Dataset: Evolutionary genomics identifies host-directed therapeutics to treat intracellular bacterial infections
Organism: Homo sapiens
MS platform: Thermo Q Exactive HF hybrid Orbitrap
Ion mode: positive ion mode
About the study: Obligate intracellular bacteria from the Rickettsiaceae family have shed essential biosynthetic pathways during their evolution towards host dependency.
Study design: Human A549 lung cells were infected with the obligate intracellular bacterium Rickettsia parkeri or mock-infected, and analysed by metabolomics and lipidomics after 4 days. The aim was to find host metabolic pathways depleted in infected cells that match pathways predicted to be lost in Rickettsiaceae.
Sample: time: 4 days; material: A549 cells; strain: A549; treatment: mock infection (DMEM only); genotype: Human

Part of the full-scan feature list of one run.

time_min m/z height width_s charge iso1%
3.31 214.1013 4.5e5 26 - -
3.32 220.1285 4.3e5 13 - -
3.33 100.0756 2.8e6 5 - -
3.33 132.1019 1.3e6 12 - -
3.33 493.1475 6.8e5 8 1 25
3.33 222.1219 6.7e5 12 1 12
3.33 243.1028 2.8e5 10 - -
3.34 74.0964 2.3e6 2 - -
3.34 60.0446 1.2e6 13 - -
3.34 221.1153 2.5e5 12 - -
3.35 80.0494 1.4e6 2 - -
3.35 88.0757 7.2e5 24 - -
3.36 242.0997 2.8e6 11 - -
3.36 315.0634 1.2e6 13 - -
3.36 246.1141 8.0e5 8 - -
3.37 61.0398 1.6e6 8 - -
3.37 248.0781 6.0e5 14 - -
3.37 310.0136 4.4e5 13 1 13
3.37 123.0552 1.9e6 5 - -
3.37 80.0495 1.4e6 3 - -
3.37 202.1073 9.3e5 13 1 11
3.37 72.0444 2.9e5 96 - -
3.38 196.1611 2.6e5 3 - -
3.39 141.9586 2.5e6 14 1 4
3.39 101.1073 5.3e5 22 - -
3.39 184.0966 4.3e5 13 - -
3.40 214.1015 4.3e5 7 - -
3.43 100.0757 2.7e6 7 - -
3.43 318.1352 4.7e5 6 - -
3.43 249.0706 2.8e5 14 - -
3.44 231.1701 1.3e6 10 - -
3.44 114.0913 1.2e6 16 - -
3.44 177.0408 1.0e6 25 - -
3.44 300.2894 7.8e5 28 - -
3.44 148.0426 5.5e5 15 - -
3.44 140.0471 4.9e5 3 - -
3.44 121.0396 1.6e6 4 - -
3.44 83.0604 1.5e6 5 - -
3.44 84.0444 3.8e5 33 - -
3.45 141.0543 3.8e5 13 - -
